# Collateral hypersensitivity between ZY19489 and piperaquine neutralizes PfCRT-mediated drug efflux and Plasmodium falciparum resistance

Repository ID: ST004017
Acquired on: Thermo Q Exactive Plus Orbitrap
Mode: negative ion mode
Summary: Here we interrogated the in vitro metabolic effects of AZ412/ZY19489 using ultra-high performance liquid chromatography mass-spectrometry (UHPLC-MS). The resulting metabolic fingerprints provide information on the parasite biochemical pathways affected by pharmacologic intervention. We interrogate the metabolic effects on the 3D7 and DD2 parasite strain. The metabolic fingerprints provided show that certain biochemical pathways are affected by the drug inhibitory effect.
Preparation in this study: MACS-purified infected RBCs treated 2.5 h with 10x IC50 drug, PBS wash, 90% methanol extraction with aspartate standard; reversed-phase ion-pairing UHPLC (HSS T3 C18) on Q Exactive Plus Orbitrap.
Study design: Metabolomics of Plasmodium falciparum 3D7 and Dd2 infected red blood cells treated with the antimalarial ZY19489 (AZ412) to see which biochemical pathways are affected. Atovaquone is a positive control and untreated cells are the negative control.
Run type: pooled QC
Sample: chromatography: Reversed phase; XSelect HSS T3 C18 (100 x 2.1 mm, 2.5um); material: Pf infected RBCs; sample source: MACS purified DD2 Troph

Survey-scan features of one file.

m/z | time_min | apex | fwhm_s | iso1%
217.072 | 15.00 | 5.7e5 | 6 | 10
197.023 | 15.00 | 1.8e5 | 35 | -
304.177 | 15.00 | 1.3e5 | 22 | -
218.031 | 15.01 | 2.7e5 | 31 | -
270.135 | 15.01 | 2.4e5 | 7 | 13
219.028 | 15.01 | 2.0e5 | 31 | -
302.161 | 15.01 | 1.4e5 | 37 | 15
261.042 | 15.01 | 1.2e5 | 28 | -
256.156 | 15.01 | 7.3e4 | 10 | -
151.023 | 15.03 | 1.1e5 | 47 | -
263.035 | 15.04 | 1.3e5 | 30 | -
226.996 | 15.04 | 1.0e5 | 6 | -
210.077 | 15.04 | 9.5e4 | 7 | -
196.026 | 15.07 | 1.8e5 | 35 | -
221.023 | 15.07 | 1.8e5 | 32 | -
217.035 | 15.07 | 1.5e5 | 27 | -
238.038 | 15.07 | 1.4e5 | 27 | -
184.098 | 15.07 | 1.2e5 | 48 | -
178.018 | 15.07 | 7.6e4 | 37 | -
214.072 | 15.07 | 7.0e4 | 10 | -
203.035 | 15.07 | 7.0e4 | 16 | -
194.031 | 15.08 | 2.0e5 | 42 | -
462.067 | 15.08 | 9.9e4 | 6 | -
275.150 | 15.08 | 8.6e4 | 61 | -
151.020 | 15.09 | 2.1e5 | 46 | -
224.057 | 15.09 | 1.3e5 | 5 | -
169.087 | 15.10 | 4.5e5 | 8 | 11
226.145 | 15.11 | 5.3e5 | 82 | -
289.166 | 15.11 | 3.5e5 | 27 | 16
195.027 | 15.11 | 2.1e5 | 42 | -
220.027 | 15.11 | 2.0e5 | 32 | -
262.038 | 15.11 | 1.9e5 | 31 | -
150.024 | 15.11 | 1.6e5 | 46 | -
219.030 | 15.11 | 1.1e5 | 31 | -
239.034 | 15.11 | 1.1e5 | 33 | -
179.015 | 15.11 | 1.0e5 | 44 | -
131.014 | 15.11 | 9.3e4 | 46 | -
213.077 | 15.11 | 9.2e4 | 7 | -
193.034 | 15.11 | 7.8e4 | 37 | -
196.098 | 15.11 | 7.2e4 | 38 | -
343.140 | 15.12 | 3.5e5 | 5 | 20
333.112 | 15.12 | 1.2e5 | 5 | -
286.239 | 15.14 | 6.1e5 | 8 | 18
284.114 | 15.14 | 2.5e5 | 5 | 12
138.020 | 15.14 | 9.6e4 | 8 | -
293.140 | 15.14 | 7.5e4 | 6 | -
369.590 | 15.14 | 6.7e4 | 7 | -
129.056 | 15.15 | 3.5e5 | 9 | 10
187.061 | 15.15 | 1.9e5 | 8 | -
457.245 | 15.15 | 1.4e5 | 5 | 25
455.229 | 15.15 | 9.2e4 | 5 | 25
264.131 | 15.18 | 3.0e5 | 9 | 10
274.113 | 15.18 | 1.3e5 | 7 | -
292.123 | 15.18 | 8.0e4 | 6 | -
286.133 | 15.18 | 7.9e4 | 7 | -
157.090 | 15.18 | 7.9e4 | 6 | -
157.084 | 15.18 | 7.4e4 | 5 | -
247.117 | 15.19 | 5.4e5 | 8 | 8
272.117 | 15.19 | 5.4e5 | 6 | -
202.113 | 15.19 | 4.1e5 | 8 | 8
241.106 | 15.19 | 3.8e5 | 6 | 13
246.120 | 15.19 | 2.6e5 | 8 | 10
326.202 | 15.19 | 2.2e5 | 5 | 10
358.224 | 15.19 | 1.7e5 | 9 | -
287.129 | 15.19 | 1.3e5 | 6 | -
316.124 | 15.19 | 1.3e5 | 6 | -
271.121 | 15.19 | 1.3e5 | 7 | -
333.192 | 15.19 | 1.3e5 | 8 | -
317.120 | 15.19 | 1.2e5 | 7 | -
175.061 | 15.19 | 1.0e5 | 6 | -
217.125 | 15.19 | 9.9e4 | 8 | -
185.099 | 15.19 | 9.9e4 | 8 | -
293.119 | 15.19 | 9.6e4 | 6 | -
195.030 | 15.19 | 8.9e4 | 31 | -
245.120 | 15.19 | 8.4e4 | 11 | -
317.197 | 15.19 | 7.9e4 | 5 | -
341.195 | 15.19 | 7.2e4 | 5 | -
357.049 | 15.20 | 1.4e5 | 6 | -
392.266 | 15.20 | 9.1e4 | 7 | -
207.101 | 15.20 | 8.1e4 | 7 | -
388.271 | 15.22 | 6.7e5 | 8 | 20
167.071 | 15.22 | 2.4e5 | 8 | 10
239.090 | 15.22 | 2.0e5 | 10 | -
139.077 | 15.22 | 1.7e5 | 12 | -
316.213 | 15.22 | 9.1e4 | 16 | -
113.097 | 15.22 | 8.9e4 | 9 | -
226.072 | 15.22 | 8.7e4 | 8 | -
266.134 | 15.22 | 7.2e4 | 12 | -
237.075 | 15.22 | 6.8e4 | 6 | -
263.112 | 15.23 | 2.8e5 | 9 | 8
224.129 | 15.23 | 2.6e5 | 10 | -
214.145 | 15.23 | 2.2e5 | 19 | -
386.255 | 15.23 | 2.2e5 | 9 | 21
262.115 | 15.23 | 1.4e5 | 9 | -
315.182 | 15.23 | 1.3e5 | 6 | -
261.096 | 15.24 | 2.8e5 | 7 | -
384.240 | 15.24 | 2.0e5 | 6 | 19
260.100 | 15.24 | 1.3e5 | 7 | -
242.140 | 15.27 | 2.5e5 | 29 | -
258.135 | 15.27 | 1.9e5 | 16 | 14
401.339 | 15.27 | 1.2e5 | 43 | -
198.114 | 15.28 | 3.8e5 | 35 | 11
345.276 | 15.28 | 2.3e5 | 8 | 18
264.137 | 15.28 | 2.2e5 | 12 | -
219.087 | 15.28 | 2.2e5 | 7 | -
294.170 | 15.28 | 1.6e5 | 12 | -
496.027 | 15.28 | 1.1e5 | 6 | -
180.103 | 15.28 | 1.1e5 | 35 | -
121.030 | 15.29 | 5.7e5 | 11 | 7
302.052 | 15.29 | 2.3e5 | 7 | 13
284.223 | 15.29 | 1.2e5 | 14 | -
242.213 | 15.29 | 9.8e4 | 13 | -
342.045 | 15.30 | 8.3e4 | 5 | -
186.077 | 15.31 | 3.6e5 | 12 | 10
143.108 | 15.32 | 4.7e5 | 8 | 8
170.119 | 15.32 | 3.7e5 | 57 | -
212.129 | 15.32 | 1.4e5 | 58 | -
169.062 | 15.32 | 1.2e5 | 8 | -
133.009 | 15.32 | 8.7e4 | 46 | -
203.093 | 15.33 | 2.0e5 | 14 | -
303.193 | 15.33 | 1.7e5 | 12 | 15
286.130 | 15.33 | 6.5e4 | 8 | -
214.109 | 15.34 | 6.6e4 | 19 | -
457.245 | 15.35 | 4.4e5 | 5 | 23
455.229 | 15.35 | 2.8e5 | 6 | 22
385.187 | 15.35 | 2.6e5 | 6 | 19
337.147 | 15.35 | 6.7e4 | 6 | -
481.085 | 15.36 | 2.6e5 | 5 | 16
123.623 | 15.36 | 2.1e5 | 6 | -
323.131 | 15.36 | 2.1e5 | 6 | -
212.093 | 15.36 | 1.4e5 | 14 | -
360.130 | 15.36 | 1.3e5 | 5 | -
495.081 | 15.36 | 1.2e5 | 8 | -
453.214 | 15.36 | 9.9e4 | 6 | -
439.159 | 15.36 | 9.6e4 | 6 | -
130.944 | 15.36 | 8.3e4 | 16 | -
603.262 | 15.36 | 7.7e4 | 4 | -
204.124 | 15.36 | 7.2e4 | 19 | -
374.255 | 15.37 | 1.3e5 | 7 | -
227.090 | 15.37 | 1.1e5 | 8 | -
395.111 | 15.37 | 8.1e4 | 6 | -
443.229 | 15.38 | 5.0e5 | 5 | 27
251.112 | 15.38 | 3.1e5 | 8 | -
189.094 | 15.38 | 2.5e5 | 7 | -
197.082 | 15.38 | 1.3e5 | 15 | -
235.097 | 15.38 | 1.1e5 | 7 | -
230.140 | 15.38 | 9.4e4 | 15 | -
152.072 | 15.38 | 8.6e4 | 12 | -
153.092 | 15.38 | 7.3e4 | 10 | -
450.083 | 15.38 | 6.9e4 | 5 | -
344.136 | 15.38 | 6.7e4 | 6 | -
442.209 | 15.39 | 5.6e5 | 4 | 21
250.115 | 15.39 | 1.7e5 | 7 | -
166.087 | 15.39 | 1.4e5 | 13 | -
259.097 | 15.39 | 1.1e5 | 7 | -
258.101 | 15.39 | 8.5e4 | 7 | -
258.208 | 15.39 | 7.9e4 | 12 | -
305.197 | 15.39 | 7.4e4 | 7 | -
132.013 | 15.39 | 7.2e4 | 46 | -
215.093 | 15.41 | 2.5e5 | 5 | -
226.070 | 15.41 | 1.7e5 | 7 | -
184.134 | 15.41 | 8.1e4 | 14 | -
145.090 | 15.41 | 7.4e4 | 8 | -
186.114 | 15.42 | 4.4e5 | 10 | 9
153.016 | 15.42 | 4.2e5 | 46 | -
152.019 | 15.42 | 3.3e5 | 46 | -
181.124 | 15.42 | 1.7e5 | 7 | -
219.087 | 15.42 | 1.4e5 | 5 | -
116.072 | 15.42 | 9.2e4 | 6 | -
250.091 | 15.42 | 7.7e4 | 6 | -
226.117 | 15.43 | 2.7e5 | 7 | -
157.051 | 15.43 | 9.0e4 | 11 | -
290.198 | 15.44 | 7.4e4 | 16 | -
304.553 | 15.47 | 1.6e5 | 5 | 22
261.135 | 15.47 | 1.3e5 | 6 | -
632.096 | 15.47 | 6.8e4 | 6 | -
188.093 | 15.48 | 2.0e5 | 7 | -
168.103 | 15.49 | 3.3e5 | 6 | 12
203.093 | 15.49 | 1.4e5 | 3 | -
230.103 | 15.49 | 1.3e5 | 4 | -
243.124 | 15.49 | 6.7e4 | 10 | -
227.129 | 15.51 | 4.7e5 | 3 | 14
202.109 | 15.51 | 9.6e4 | 7 | -
281.122 | 15.51 | 8.8e4 | 4 | -
328.250 | 15.51 | 8.8e4 | 9 | -
276.107 | 15.51 | 7.4e4 | 4 | -
503.960 | 15.53 | 2.3e5 | 6 | 9
657.942 | 15.54 | 1.6e5 | 6 | 13
465.983 | 15.56 | 5.5e5 | 6 | 9
333.112 | 15.56 | 2.7e5 | 9 | 17
579.028 | 15.56 | 2.1e5 | 6 | 18
481.085 | 15.56 | 1.3e5 | 8 | 21
495.081 | 15.57 | 8.7e4 | 8 | 16
457.245 | 15.57 | 7.1e4 | 9 | 26
343.140 | 15.58 | 5.4e5 | 9 | -
627.123 | 15.60 | 2.5e5 | 6 | 20
323.131 | 15.61 | 1.1e5 | 9 | 17
344.144 | 15.61 | 9.4e4 | 9 | 8
603.262 | 15.61 | 8.1e4 | 7 | 35
300.218 | 15.62 | 1.0e5 | 10 | 18
